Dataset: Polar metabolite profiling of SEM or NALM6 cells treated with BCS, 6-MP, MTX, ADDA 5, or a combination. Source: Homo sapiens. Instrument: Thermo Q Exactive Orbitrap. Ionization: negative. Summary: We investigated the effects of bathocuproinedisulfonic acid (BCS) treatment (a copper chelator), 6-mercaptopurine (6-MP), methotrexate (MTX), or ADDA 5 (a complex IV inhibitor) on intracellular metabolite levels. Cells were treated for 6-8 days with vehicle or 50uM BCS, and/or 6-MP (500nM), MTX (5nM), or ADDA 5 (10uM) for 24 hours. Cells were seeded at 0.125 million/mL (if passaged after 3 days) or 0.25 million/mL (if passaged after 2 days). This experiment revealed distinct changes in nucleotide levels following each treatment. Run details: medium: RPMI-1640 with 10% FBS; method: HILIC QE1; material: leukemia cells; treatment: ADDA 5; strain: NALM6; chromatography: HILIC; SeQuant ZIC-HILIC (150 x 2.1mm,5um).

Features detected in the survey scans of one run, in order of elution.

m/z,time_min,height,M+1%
96.970,9.08,1.5e6,-
88.988,9.08,1.4e6,-
161.009,9.08,1.3e6,-
133.014,9.08,1.2e6,-
130.015,9.08,5.8e5,-
168.984,9.08,4.6e5,-
371.047,9.08,4.3e5,-
106.996,9.13,2.9e6,-
154.015,9.13,2.4e6,-
302.534,9.13,2.2e6,46
112.988,9.13,1.6e6,-
129.014,9.13,1.2e6,-
217.016,9.13,1.2e6,-
365.054,9.13,1.0e6,-
321.047,9.13,8.9e5,-
584.125,9.13,8.2e5,24
361.040,9.13,7.8e5,-
313.045,9.13,7.4e5,-
586.994,9.13,7.0e5,35
259.978,9.13,4.7e5,-
512.090,9.13,4.5e5,-
290.991,9.13,4.3e5,-
386.067,9.13,4.2e5,31
317.050,9.13,4.1e5,-
217.036,9.13,4.1e5,-
426.058,9.15,6.2e6,-
343.029,9.15,1.4e6,19
617.031,9.15,1.2e6,-
89.025,9.16,6.0e6,-
105.019,9.16,5.7e6,-
306.986,9.16,5.3e6,-
425.004,9.16,4.5e6,13
71.014,9.16,4.5e6,-
154.999,9.16,3.6e6,-
88.012,9.16,3.1e6,-
163.025,9.16,3.0e6,-
110.025,9.16,3.0e6,-
426.023,9.16,3.0e6,6
100.041,9.16,2.2e6,-
599.021,9.16,1.9e6,-
443.015,9.16,1.8e6,-
190.036,9.16,1.5e6,-
73.030,9.16,1.5e6,-
341.073,9.16,1.5e6,18
207.015,9.16,1.4e6,-
86.001,9.16,1.4e6,-
405.030,9.16,1.3e6,40
502.981,9.16,1.3e6,18
361.019,9.16,1.2e6,13
341.976,9.16,1.2e6,9
281.028,9.16,1.1e6,17
302.052,9.16,1.1e6,-
337.042,9.16,1.0e6,15
138.986,9.16,9.9e5,-
347.043,9.16,8.9e5,-
520.992,9.16,8.7e5,-
109.041,9.16,8.1e5,-
193.036,9.16,8.1e5,-
72.993,9.16,7.4e5,-
251.018,9.16,6.4e5,-
299.039,9.16,6.2e5,-
116.035,9.16,5.8e5,-
583.061,9.16,5.6e5,-
276.988,9.16,4.9e5,-
253.051,9.16,4.8e5,-
140.983,9.16,4.7e5,-
319.048,9.16,4.5e5,-
258.039,9.16,4.3e5,-
134.047,9.16,3.9e5,-
100.988,9.18,4.0e5,-
613.141,9.26,4.1e5,-
130.999,9.29,2.8e6,-
147.025,9.29,1.9e6,-
116.983,9.29,5.7e5,-
140.983,9.29,4.0e5,-
382.064,9.31,4.2e5,-
368.009,9.32,6.3e6,13
426.058,9.32,6.2e6,-
71.014,9.32,5.7e6,4
89.025,9.32,5.3e6,-
100.041,9.32,4.5e6,-
142.999,9.32,4.4e6,-
154.999,9.32,4.4e6,8
257.982,9.32,3.8e6,-
182.010,9.32,3.8e6,8
306.986,9.32,3.5e6,-
138.020,9.32,3.5e6,-
110.025,9.32,3.5e6,-
425.004,9.32,2.9e6,-
367.053,9.32,2.7e6,-
169.992,9.32,2.5e6,-
154.015,9.32,2.5e6,-
119.035,9.32,2.4e6,-
73.030,9.32,2.2e6,-
423.040,9.32,2.2e6,-
106.996,9.32,1.9e6,-
294.084,9.32,1.9e6,13
146.046,9.32,1.9e6,-
126.020,9.32,1.8e6,-
302.052,9.32,1.7e6,14
